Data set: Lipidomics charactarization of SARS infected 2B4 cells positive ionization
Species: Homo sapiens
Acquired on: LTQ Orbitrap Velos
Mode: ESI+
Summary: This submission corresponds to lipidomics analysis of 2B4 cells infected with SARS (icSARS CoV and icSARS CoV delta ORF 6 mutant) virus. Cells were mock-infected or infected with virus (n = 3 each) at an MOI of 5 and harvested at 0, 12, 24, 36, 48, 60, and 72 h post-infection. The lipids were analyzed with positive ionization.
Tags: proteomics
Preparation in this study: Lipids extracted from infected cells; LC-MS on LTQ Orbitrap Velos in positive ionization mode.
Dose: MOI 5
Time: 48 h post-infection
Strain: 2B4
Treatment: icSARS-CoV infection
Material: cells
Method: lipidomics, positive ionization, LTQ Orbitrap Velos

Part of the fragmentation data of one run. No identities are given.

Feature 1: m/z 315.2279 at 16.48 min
[297.1311 ... 55, 271.0365 ... 12, 269.1633 ... 15, 259.1052 ... 12, 245.0770 ... 55, 227.0453 ... 21, 209.0299 ... 100, 187.0442 ... 25, 177.1086 ... 24, 165.0259 ... 68, 133.0157 ... 60, 121.0013 ... 12, 117.0195 ... 72, 89.0583 ... 14]

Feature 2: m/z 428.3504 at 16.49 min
[411.2464 ... 39, 410.3047 ... 41, 397.2401 ... 28, 393.2635 ... 5, 382.2082 ... 100, 381.1922 ... 11, 372.2023 ... 7, 355.0232 ... 61, 340.9992 ... 12, 318.9114 ... 8, 309.3089 ... 5, 299.0222 ... 47, 271.1809 ... 10, 243.0601 ... 6]

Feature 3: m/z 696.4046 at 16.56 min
[679.3800 ... 100, 553.2214 ... 74, 371.0491 ... 11, 335.2083 ... 39, 327.0576 ... 22, 291.1826 ... 71, 283.0346 ... 56, 247.1508 ... 15, 238.9844 ... 13, 235.0736 ... 8, 209.0443 ... 10, 194.9758 ... 12, 165.0287 ... 8, 150.9411 ... 31]

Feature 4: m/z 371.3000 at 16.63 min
[355.0515 ... 11, 354.2465 ... 100, 353.3065 ... 17, 315.1489 ... 6, 228.0806 ... 45, 227.0792 ... 35]

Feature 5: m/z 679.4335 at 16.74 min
[662.4736 ... 51, 616.4464 ... 25, 588.4334 ... 38, 572.4359 ... 22, 528.4202 ... 100, 515.3546 ... 38, 471.3290 ... 42, 440.3424 ... 57, 427.3217 ... 30, 396.3148 ... 21, 384.2633 ... 26, 340.2244 ... 36, 296.1793 ... 61, 239.1148 ... 23]

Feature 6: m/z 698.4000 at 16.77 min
[681.3958 ... 100, 555.2420 ... 51, 373.0994 ... 8, 335.2368 ... 29, 329.0734 ... 17, 292.1792 ... 6, 291.1907 ... 56, 285.0460 ... 43, 247.1515 ... 10, 241.0490 ... 9, 235.0771 ... 6, 209.0702 ... 7, 197.0088 ... 8, 152.9505 ... 25]

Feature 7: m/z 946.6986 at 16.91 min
[929.7490 ... 100, 928.7670 ... 25, 911.5588 ... 5, 686.6212 ... 4, 639.3649 ... 4, 465.4458 ... 4, 407.3298 ... 6, 389.2557 ... 4, 349.3546 ... 6, 331.1730 ... 10, 273.2353 ... 11, 233.1404 ... 9, 215.1479 ... 8]

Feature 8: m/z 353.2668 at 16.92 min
[335.2267 ... 5, 335.2004 ... 7, 325.2145 ... 8, 316.2310 ... 11, 315.2275 ... 100, 309.2199 ... 19, 297.1717 ... 7, 297.1437 ... 21, 283.1229 ... 12, 271.1234 ... 7, 245.1497 ... 7, 233.1497 ... 8, 203.1054 ... 4, 175.1109 ... 5]

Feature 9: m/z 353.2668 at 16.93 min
[336.2239 ... 10, 335.2115 ... 58, 325.2104 ... 11, 317.2108 ... 8, 315.2028 ... 23, 309.1968 ... 17, 307.1925 ... 6, 297.1317 ... 68, 291.1861 ... 30, 283.1003 ... 7, 227.0856 ... 100, 203.0781 ... 8, 177.0888 ... 7, 133.0121 ... 6]

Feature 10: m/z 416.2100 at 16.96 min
[399.2578 ... 7, 398.2221 ... 9, 296.0789 ... 28, 295.0907 ... 16, 280.1256 ... 4, 278.0600 ... 8, 277.0378 ... 5, 132.9911 ... 5, 126.9962 ... 8, 120.0475 ... 61, 119.0411 ... 100]

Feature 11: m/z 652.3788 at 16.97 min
[635.3679 ... 84, 509.1884 ... 100, 335.2148 ... 34, 327.0703 ... 18, 291.1952 ... 53, 283.0251 ... 47, 259.1129 ... 15, 247.2354 ... 11, 238.9773 ... 10, 209.0358 ... 14, 194.9844 ... 9, 183.9987 ... 16, 165.0282 ... 10, 150.9360 ... 39]

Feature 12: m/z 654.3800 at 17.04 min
[637.3671 ... 84, 636.3315 ... 64, 598.3621 ... 29, 597.3779 ... 40, 511.2321 ... 100, 510.2454 ... 48, 335.2261 ... 40, 292.1993 ... 23, 291.2026 ... 56, 285.0528 ... 41, 283.0608 ... 22, 233.1086 ... 25, 152.9641 ... 35, 150.9758 ... 25]

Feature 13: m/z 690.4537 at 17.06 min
[673.4177 ... 95, 672.3414 ... 100, 655.3900 ... 28, 654.3084 ... 13, 634.4206 ... 14, 631.3761 ... 14, 617.4722 ... 29, 599.4221 ... 13, 592.4992 ... 13, 587.5065 ... 65, 549.5521 ... 25, 447.3289 ... 18, 305.2382 ... 19, 184.0129 ... 51]

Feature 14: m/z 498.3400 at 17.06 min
[442.2170 ... 64, 441.2144 ... 20, 416.3173 ... 8, 415.3152 ... 28, 386.1556 ... 5, 333.2344 ... 6, 270.2789 ... 7, 239.1262 ... 8, 186.0770 ... 35, 185.0761 ... 40, 184.0723 ... 100, 183.0642 ... 4, 104.1067 ... 7]

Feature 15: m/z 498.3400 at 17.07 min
[481.3422 ... 7, 480.3614 ... 100, 479.3587 ... 15, 455.2874 ... 8, 442.2325 ... 10, 441.2231 ... 14, 428.3245 ... 5, 186.0380 ... 24, 185.0152 ... 33, 184.0362 ... 70]

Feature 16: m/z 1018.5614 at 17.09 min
[1001.6384 ... 32, 1000.6672 ... 17, 983.4075 ... 5, 938.2274 ... 5, 931.5677 ... 4, 833.5175 ... 70, 793.4546 ... 6, 777.4142 ... 100, 549.3249 ... 49, 493.2430 ... 48, 265.2129 ... 6]

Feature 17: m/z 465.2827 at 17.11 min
[447.3039 ... 18, 437.2576 ... 100, 419.2496 ... 6, 409.2808 ... 6, 391.2653 ... 12, 353.2012 ... 14, 237.0997 ... 7]

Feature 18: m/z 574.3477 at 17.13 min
[557.4012 ... 48, 556.3124 ... 12, 539.3551 ... 11, 529.3768 ... 9, 485.3596 ... 100, 431.2686 ... 8, 291.1789 ... 6, 184.0239 ... 86]

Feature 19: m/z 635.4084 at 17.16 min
[618.4506 ... 33, 617.4553 ... 22, 572.4159 ... 26, 559.3963 ... 30, 544.4271 ... 34, 501.3510 ... 20, 484.3838 ... 100, 471.3662 ... 70, 441.3676 ... 37, 427.3274 ... 31, 396.2682 ... 29, 340.2436 ... 44, 296.2058 ... 48, 252.1786 ... 22]

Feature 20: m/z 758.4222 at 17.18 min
[741.4407 ... 94, 740.7983 ... 29, 617.6207 ... 5, 573.3133 ... 16, 493.2513 ... 100, 339.9702 ... 6, 289.0822 ... 5, 183.9855 ... 35]

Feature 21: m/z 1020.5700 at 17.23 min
[1003.6482 ... 48, 1002.5388 ... 13, 835.5114 ... 83, 834.5022 ... 32, 795.5193 ... 6, 779.4607 ... 100, 778.4382 ... 48, 777.5150 ... 10, 551.3941 ... 23, 550.3249 ... 31, 549.3397 ... 10, 495.3284 ... 19, 494.2606 ... 31, 493.2946 ... 19]

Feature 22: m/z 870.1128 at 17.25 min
[853.1292 ... 18, 514.0615 ... 9, 496.0679 ... 100, 339.9717 ... 15]

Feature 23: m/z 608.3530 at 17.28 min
[591.3584 ... 43, 590.2692 ... 4, 552.3431 ... 9, 465.1897 ... 100, 335.2267 ... 12, 327.0567 ... 7, 291.2084 ... 26, 283.0461 ... 30, 253.0778 ... 7, 238.9990 ... 6, 209.0704 ... 10, 194.9950 ... 6, 165.0372 ... 9, 150.9671 ... 22]

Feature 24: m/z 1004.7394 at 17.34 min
[987.7111 ... 100, 986.4894 ... 14, 425.3765 ... 5, 389.1704 ... 10, 349.2536 ... 6, 331.2592 ... 11, 291.1987 ... 5, 273.1795 ... 9, 233.1571 ... 7, 215.1353 ... 12]

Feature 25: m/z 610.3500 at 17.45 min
[291.2304 ... 26, 247.2043 ... 20, 209.1161 ... 7, 197.0377 ... 6, 165.0902 ... 24, 153.0119 ... 100, 152.0184 ... 6, 151.0149 ... 22, 147.0797 ... 6, 133.0855 ... 5, 121.0642 ... 22]

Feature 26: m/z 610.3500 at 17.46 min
[593.3591 ... 46, 592.4197 ... 10, 467.2279 ... 100, 466.2339 ... 20, 465.1861 ... 7, 355.0813 ... 5, 335.2574 ... 11, 329.1019 ... 6, 291.2207 ... 25, 285.0758 ... 28, 253.1003 ... 7, 209.0951 ... 8, 165.0750 ... 9, 153.0112 ... 22]

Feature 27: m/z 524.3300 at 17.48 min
[506.3503 ... 11, 505.3387 ... 22, 185.0071 ... 7, 184.0253 ... 100]

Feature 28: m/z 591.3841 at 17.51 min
[574.4161 ... 39, 528.3866 ... 24, 515.3544 ... 48, 500.3702 ... 17, 485.3708 ... 28, 484.3806 ... 11, 457.3022 ... 17, 440.3481 ... 100, 427.2962 ... 51, 383.2953 ... 18, 334.1601 ... 17, 296.1941 ... 51, 252.1609 ... 10, 239.1221 ... 18]

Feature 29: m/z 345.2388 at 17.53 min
[328.0890 ... 5, 327.1867 ... 64, 326.2819 ... 5, 317.2285 ... 4, 315.1909 ... 16, 313.1906 ... 29, 309.1923 ... 4, 299.2199 ... 5, 289.0928 ... 25, 261.1343 ... 6, 245.1163 ... 100, 233.1138 ... 9]

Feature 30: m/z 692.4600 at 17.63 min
[675.4052 ... 94, 674.4158 ... 28, 657.4321 ... 39, 632.4748 ... 8, 619.3564 ... 94, 618.4666 ... 15, 601.3416 ... 34, 578.3181 ... 12, 563.3193 ... 30, 545.2733 ... 9, 335.1829 ... 7, 291.1756 ... 9, 235.1485 ... 6, 183.9973 ... 100]

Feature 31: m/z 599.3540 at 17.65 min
[582.2902 ... 18, 581.1982 ... 19, 563.2571 ... 6, 544.2760 ... 5, 543.2843 ... 100, 437.2426 ... 35, 395.2289 ... 11, 347.2257 ... 5, 323.2097 ... 5, 313.2321 ... 8, 221.0283 ... 17]

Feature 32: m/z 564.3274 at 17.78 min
[547.3438 ... 25, 421.1761 ... 100, 335.2419 ... 5, 291.2127 ... 6, 283.0805 ... 9, 209.0794 ... 8, 151.0016 ... 13]

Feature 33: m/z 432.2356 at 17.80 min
[404.7382 ... 32, 390.8891 ... 35, 374.9379 ... 43, 365.9661 ... 39, 291.7485 ... 38, 233.1548 ... 33, 204.2151 ... 46, 173.1149 ... 42, 159.0663 ... 42, 157.8206 ... 34, 148.9036 ... 43, 129.0904 ... 68, 98.9838 ... 100, 93.9806 ... 36]

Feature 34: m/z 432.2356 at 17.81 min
[416.0903 ... 8, 415.2015 ... 100, 414.2950 ... 19, 376.2672 ... 5, 362.3368 ... 4, 361.2647 ... 9, 316.2621 ... 5, 288.2477 ... 4]

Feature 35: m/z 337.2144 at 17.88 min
[320.2546 ... 11, 319.2555 ... 27, 309.1899 ... 5, 302.2679 ... 5, 301.2464 ... 8, 281.1363 ... 100, 201.0837 ... 10]

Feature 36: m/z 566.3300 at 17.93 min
[291.2304 ... 9, 247.2044 ... 21, 165.0902 ... 20, 153.0119 ... 100, 152.0182 ... 4, 151.0149 ... 14, 147.0796 ... 10, 121.0643 ... 48]

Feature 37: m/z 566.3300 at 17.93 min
[549.3409 ... 25, 423.1713 ... 100, 422.2170 ... 7, 335.2557 ... 5, 291.2182 ... 5, 285.0600 ... 10, 209.0751 ... 7, 153.0051 ... 12]

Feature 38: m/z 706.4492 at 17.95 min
[689.4591 ... 14, 688.4406 ... 13, 671.4290 ... 6, 633.3521 ... 100, 615.3813 ... 37, 577.3145 ... 27, 559.3641 ... 6, 183.9973 ... 24]

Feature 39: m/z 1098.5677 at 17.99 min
[1098.5839 ... 8, 1081.5798 ... 5, 1080.5732 ... 12, 1063.7036 ... 6, 1062.8248 ... 6, 1054.7965 ... 5, 1013.6313 ... 8, 987.5711 ... 100, 947.4582 ... 10, 853.6196 ... 14, 703.3499 ... 88, 569.3708 ... 13, 544.3182 ... 6, 419.2233 ... 16]

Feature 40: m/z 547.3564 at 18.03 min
[530.3769 ... 33, 484.3379 ... 28, 471.3170 ... 100, 441.3530 ... 81, 427.2690 ... 13, 424.3004 ... 17, 413.2661 ... 20, 399.2585 ... 16, 396.2942 ... 45, 383.2535 ... 31, 378.2070 ... 27, 366.2788 ... 11, 352.2078 ... 10, 339.2030 ... 11]

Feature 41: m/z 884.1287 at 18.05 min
[867.0219 ... 11, 528.0652 ... 8, 510.0922 ... 100, 339.9751 ... 14]

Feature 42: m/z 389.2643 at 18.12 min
[343.2033 ... 10, 333.1592 ... 7, 319.1666 ... 9, 315.8228 ... 5, 315.2089 ... 100, 129.0556 ... 20]

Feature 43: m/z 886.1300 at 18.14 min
[868.9679 ... 22, 530.1674 ... 8, 528.0593 ... 8, 512.0989 ... 100, 511.1072 ... 28, 510.1016 ... 80, 342.0310 ... 10, 339.9840 ... 14]

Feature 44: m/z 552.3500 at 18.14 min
[509.2611 ... 12, 411.2849 ... 12, 389.3031 ... 27, 186.0769 ... 24, 185.0762 ... 37, 184.0725 ... 100, 164.0075 ... 17, 120.9656 ... 17]

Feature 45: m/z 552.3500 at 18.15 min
[534.3082 ... 6, 509.2752 ... 100, 429.3213 ... 5, 411.3251 ... 6, 186.0485 ... 16, 185.0395 ... 24, 184.0453 ... 59, 163.9718 ... 5]

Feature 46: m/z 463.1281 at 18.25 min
[446.2635 ... 19, 445.2802 ... 91, 444.3492 ... 16, 435.3068 ... 28, 431.3223 ... 31, 427.2617 ... 30, 420.2614 ... 41, 419.2587 ... 17, 417.2820 ... 41, 407.1936 ... 64, 389.1449 ... 100, 381.3342 ... 19, 363.1492 ... 9, 196.9681 ... 30]

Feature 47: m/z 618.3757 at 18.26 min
[601.4222 ... 100, 600.4174 ... 26, 599.5535 ... 9, 583.4236 ... 7, 573.4233 ... 8, 531.2750 ... 40, 475.3250 ... 7, 461.3091 ... 6, 433.2298 ... 7, 335.2116 ... 6, 291.1646 ... 9, 289.1407 ... 5, 279.1114 ... 6, 235.1096 ... 5]

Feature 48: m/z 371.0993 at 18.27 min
[355.0681 ... 15, 315.1576 ... 100, 287.1630 ... 31, 285.0083 ... 42, 91.0571 ... 5]

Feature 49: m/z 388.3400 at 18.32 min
[371.2120 ... 13, 315.2231 ... 18, 129.0215 ... 100]

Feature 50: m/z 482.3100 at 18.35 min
[465.3657 ... 98, 464.3503 ... 21, 426.2610 ... 5, 341.2919 ... 100, 340.2948 ... 21, 339.2852 ... 22, 283.1255 ... 52]

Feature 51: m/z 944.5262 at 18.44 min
[927.5884 ... 37, 926.5525 ... 100, 909.6333 ... 20, 908.5452 ... 12, 900.7429 ... 12, 898.5198 ... 12, 884.4992 ... 13, 833.5713 ... 53, 824.5957 ... 11, 793.4089 ... 40, 703.5293 ... 43, 702.6729 ... 13, 684.5951 ... 29, 549.3185 ... 37]

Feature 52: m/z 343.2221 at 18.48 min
[326.9369 ... 14, 325.2026 ... 100, 324.2364 ... 8, 315.1875 ... 80, 313.0696 ... 7, 311.2433 ... 7, 307.2538 ... 20, 301.3090 ... 8, 287.1310 ... 41, 286.1867 ... 10, 273.2072 ... 9, 269.0799 ... 8, 240.1784 ... 9, 233.2321 ... 7]

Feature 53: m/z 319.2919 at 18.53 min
[301.2271 ... 61, 263.1711 ... 5, 257.1886 ... 20, 249.1269 ... 14, 221.1418 ... 7, 151.0336 ... 100, 133.0345 ... 21, 123.0534 ... 4, 109.0556 ... 5, 89.0614 ... 16]

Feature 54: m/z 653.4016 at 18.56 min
[636.4173 ... 65, 635.4614 ... 100, 634.8175 ... 23, 623.5304 ... 17, 618.3859 ... 19, 597.3729 ... 89, 530.4562 ... 16, 529.4592 ... 16, 391.1940 ... 51, 377.2685 ... 15, 341.3790 ... 13, 335.2066 ... 34, 259.1602 ... 19, 184.0318 ... 27]

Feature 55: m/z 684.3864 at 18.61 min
[429.0865 ... 6, 359.0266 ... 20, 355.0688 ... 10, 341.0155 ... 9, 221.0837 ... 5, 184.0724 ... 100, 149.0439 ... 5, 133.0854 ... 6, 121.0637 ... 5]

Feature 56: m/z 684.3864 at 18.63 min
[667.3879 ... 100, 666.4090 ... 11, 573.3680 ... 18, 429.0793 ... 13, 419.2224 ... 8, 184.0250 ... 6]

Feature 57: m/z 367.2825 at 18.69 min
[367.2791 ... 65, 349.2314 ... 30, 339.2146 ... 14, 321.2458 ... 13, 311.1548 ... 32, 293.2131 ... 21, 275.1963 ... 22, 265.2229 ... 100, 247.1993 ... 31, 149.0887 ... 15, 135.0679 ... 19, 121.0630 ... 16, 109.0815 ... 14, 95.0701 ... 19]

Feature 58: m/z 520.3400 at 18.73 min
[503.3037 ... 32, 502.5605 ... 6, 377.7318 ... 4, 377.1184 ... 100, 335.2223 ... 4, 291.1744 ... 8, 283.0504 ... 5, 209.0311 ... 5, 195.0147 ... 11, 165.0319 ... 6, 150.9638 ... 9]

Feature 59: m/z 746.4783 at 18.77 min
[730.1071 ... 6, 729.4106 ... 31, 728.3044 ... 18, 711.4988 ... 47, 703.5582 ... 5, 673.2675 ... 30, 655.4095 ... 39, 617.3535 ... 80, 605.5929 ... 100, 599.3542 ... 42, 561.2807 ... 6, 184.0352 ... 85]

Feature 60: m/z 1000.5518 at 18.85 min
[982.8891 ... 5, 965.5826 ... 20, 964.7944 ... 5, 833.4962 ... 40, 793.5114 ... 13, 759.3718 ... 55, 741.3963 ... 44, 569.4377 ... 8, 549.3295 ... 100, 475.3241 ... 15, 457.2655 ... 5, 327.1815 ... 7, 265.2003 ... 4]

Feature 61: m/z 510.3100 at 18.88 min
[379.1880 ... 5, 341.1370 ... 9, 323.1256 ... 7, 303.1579 ... 5, 287.1621 ... 9, 270.2772 ... 6, 248.0987 ... 20, 247.0952 ... 78, 231.1000 ... 8, 192.0361 ... 5, 191.0329 ... 30, 185.0755 ... 7, 184.0724 ... 100, 104.1066 ... 18]

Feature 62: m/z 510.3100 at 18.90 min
[493.3598 ... 17, 492.3676 ... 55, 369.2994 ... 100, 368.3050 ... 21, 367.2896 ... 24, 247.0814 ... 16, 184.0341 ... 31]

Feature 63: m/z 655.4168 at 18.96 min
[637.4744 ... 100, 599.3583 ... 26, 581.3343 ... 10, 259.1341 ... 15, 184.0287 ... 6]

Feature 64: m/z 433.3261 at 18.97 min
[415.3399 ... 34, 403.3281 ... 24, 363.2442 ... 65, 333.2556 ... 100]

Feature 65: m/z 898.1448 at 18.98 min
[881.0956 ... 10, 542.1075 ... 10, 524.1038 ... 100, 339.9654 ... 12]

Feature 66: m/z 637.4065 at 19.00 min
[581.3506 ... 18, 259.1250 ... 100, 203.0381 ... 9]

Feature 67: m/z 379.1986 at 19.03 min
[362.2096 ... 6, 361.2788 ... 41, 360.3021 ... 5, 351.2309 ... 13, 347.2030 ... 32, 346.2125 ... 13, 344.2496 ... 5, 343.2360 ... 33, 333.2309 ... 6, 323.1801 ... 100, 196.1552 ... 4, 195.1500 ... 7]

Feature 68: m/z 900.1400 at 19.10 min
[883.1287 ... 31, 882.3629 ... 12, 544.1599 ... 10, 542.1145 ... 8, 526.0853 ... 100, 525.1163 ... 25, 524.1019 ... 83, 341.9329 ... 8, 339.9140 ... 17]

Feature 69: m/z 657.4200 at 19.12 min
[639.9739 ... 79, 638.9753 ... 100, 598.9109 ... 46, 597.9136 ... 61, 582.8786 ... 24, 581.8777 ... 36, 349.2718 ... 32, 341.3045 ... 26, 325.3088 ... 19, 324.3064 ... 19, 303.2277 ... 37, 299.3134 ... 43, 298.3072 ... 35, 259.1653 ... 15]

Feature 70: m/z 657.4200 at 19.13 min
[657.4223 ... 36, 640.3661 ... 66, 639.3073 ... 100, 627.5045 ... 23, 622.4846 ... 15, 611.6041 ... 12, 602.5166 ... 8, 601.3480 ... 27, 600.4566 ... 12, 599.4138 ... 9, 597.4243 ... 13, 341.3466 ... 21, 299.3556 ... 11, 298.3256 ... 8]

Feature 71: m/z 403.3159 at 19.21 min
[385.2511 ... 17, 347.1937 ... 12, 333.2324 ... 100, 321.2238 ... 5, 315.2072 ... 27, 303.2179 ... 10, 251.1416 ... 33]

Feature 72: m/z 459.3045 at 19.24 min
[442.2847 ... 62, 441.3247 ... 28, 413.2950 ... 11, 403.2106 ... 76, 396.2695 ... 66, 383.2516 ... 100, 366.2536 ... 32, 353.2031 ... 13, 339.1860 ... 23, 325.1701 ... 35, 311.1442 ... 30, 308.1351 ... 6, 290.0777 ... 31, 264.1381 ... 6]

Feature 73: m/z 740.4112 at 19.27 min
[723.4234 ... 42, 722.5045 ... 10, 705.4102 ... 100, 704.4914 ... 7, 607.3074 ... 5, 599.5419 ... 6, 573.3195 ... 8, 475.2465 ... 28, 173.0375 ... 6]

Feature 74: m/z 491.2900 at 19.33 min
[473.2986 ... 60, 455.3273 ... 18, 447.3036 ... 10, 435.2416 ... 100, 421.2739 ... 6, 417.2304 ... 23, 239.1228 ... 21, 221.0964 ... 28, 193.1476 ... 13, 183.0830 ... 8]

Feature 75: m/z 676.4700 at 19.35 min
[184.0724 ... 100, 133.0640 ... 5, 120.0882 ... 7, 119.0850 ... 41]

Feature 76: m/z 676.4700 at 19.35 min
[659.4176 ... 90, 658.3486 ... 13, 641.4642 ... 28, 603.3843 ... 100, 602.4731 ... 40, 601.7377 ... 7, 585.4042 ... 15, 584.4172 ... 4, 564.2653 ... 16, 563.3192 ... 4, 547.3267 ... 55, 546.3127 ... 52, 545.3072 ... 11, 183.9985 ... 21]

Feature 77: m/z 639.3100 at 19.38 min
[639.3094 ... 8, 583.3689 ... 14, 583.2460 ... 100, 582.2436 ... 52, 527.3069 ... 7, 527.1836 ... 47, 526.1813 ... 39, 525.1786 ... 8, 470.1187 ... 7, 395.0894 ... 8, 394.0873 ... 12, 393.0839 ... 9, 337.0215 ... 7, 219.1732 ... 36]

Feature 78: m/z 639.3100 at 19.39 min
[583.2263 ... 73, 582.3184 ... 100, 581.4807 ... 17, 527.3019 ... 4]

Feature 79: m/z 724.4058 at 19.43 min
[707.5139 ... 46, 706.4399 ... 39, 692.5081 ... 5, 690.5700 ... 12, 689.3936 ... 11, 681.5405 ... 10, 675.5166 ... 10, 668.4703 ... 10, 664.5569 ... 6, 637.4305 ... 9, 626.6204 ... 5, 574.2734 ... 7, 364.2401 ... 100, 361.2944 ... 21]

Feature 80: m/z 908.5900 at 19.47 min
[891.6574 ... 33, 890.6025 ... 100, 873.6738 ... 17, 872.6351 ... 19, 850.0042 ... 11, 848.6273 ... 10, 845.8623 ... 26, 806.7991 ... 12, 796.3414 ... 15, 723.6191 ... 15, 648.5960 ... 20, 582.6481 ... 14, 552.1891 ... 12, 272.2954 ... 42]

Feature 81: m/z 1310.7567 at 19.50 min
[1292.8621 ... 42, 1283.1123 ... 25, 1274.8011 ... 68, 1266.6301 ... 100, 1264.4656 ... 88, 1254.6233 ... 36, 1198.3436 ... 44, 1193.6959 ... 33, 1170.7668 ... 27, 1162.7980 ... 97, 1143.6830 ... 35, 1107.6238 ... 73, 1016.6115 ... 41, 814.4407 ... 42]

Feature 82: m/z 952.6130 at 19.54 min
[937.0941 ... 8, 935.7517 ... 100, 934.6207 ... 47, 917.5946 ... 25, 916.7822 ... 10, 909.7101 ... 15, 896.4359 ... 23, 867.6287 ... 23, 816.8601 ... 9, 692.6015 ... 14, 645.5599 ... 8, 598.9207 ... 9, 519.5778 ... 9, 477.7701 ... 9]

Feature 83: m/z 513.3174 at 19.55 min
[496.4243 ... 36, 495.4178 ... 74, 494.3780 ... 25, 477.4225 ... 14, 469.3215 ... 23, 467.3112 ... 13, 457.2652 ... 50, 421.2479 ... 11, 415.2920 ... 17, 341.1704 ... 44, 265.1661 ... 46, 209.0941 ... 100, 191.0914 ... 24, 135.0372 ... 12]

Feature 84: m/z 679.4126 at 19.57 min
[670.5967 ... 5, 662.4639 ... 100, 661.4021 ... 17, 649.2557 ... 6, 619.4161 ... 12, 401.1768 ... 5, 184.0020 ... 9]

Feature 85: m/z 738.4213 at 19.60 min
[729.2548 ... 12, 721.3953 ... 39, 720.4243 ... 80, 703.4769 ... 24, 702.5247 ... 16, 692.4286 ... 11, 682.3222 ... 15, 678.3293 ... 18, 640.5074 ... 14, 637.3992 ... 75, 604.4329 ... 100, 597.5036 ... 13, 553.5037 ... 18, 378.2003 ... 24]

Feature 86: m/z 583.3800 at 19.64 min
[527.1844 ... 14, 471.1212 ... 8, 395.0894 ... 6, 394.0873 ... 7, 339.0270 ... 10, 338.0257 ... 11, 337.0223 ... 8, 219.1733 ... 100, 163.1109 ... 10]

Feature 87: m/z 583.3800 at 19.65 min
[527.2133 ... 60, 526.1982 ... 11, 219.1039 ... 100]

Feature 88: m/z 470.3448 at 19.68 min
[452.3506 ... 100, 414.0826 ... 21, 413.0637 ... 6, 288.1962 ... 6, 270.2582 ... 51]

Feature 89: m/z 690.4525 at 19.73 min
[681.6158 ... 62, 673.4601 ... 18, 672.5936 ... 12, 655.5093 ... 9, 617.3309 ... 98, 599.4064 ... 23, 569.8445 ... 4, 569.1902 ... 8, 561.2991 ... 100, 560.1751 ... 4, 543.3311 ... 11, 505.2670 ... 11]

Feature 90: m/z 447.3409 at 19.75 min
[431.1296 ... 7, 430.3305 ... 14, 429.3336 ... 74, 417.3097 ... 9, 411.3031 ... 7, 401.2578 ... 13, 391.2088 ... 11, 360.2420 ... 9, 359.2272 ... 100, 347.2384 ... 41]

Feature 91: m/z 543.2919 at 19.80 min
[526.2917 ... 18, 525.3483 ... 29, 487.2112 ... 87, 381.1605 ... 24, 365.2274 ... 41, 360.1901 ... 100, 359.1855 ... 77, 358.1918 ... 25, 283.1104 ... 29, 282.1133 ... 35, 281.1249 ... 22, 221.0531 ... 31, 196.0501 ... 14, 195.0534 ... 18]
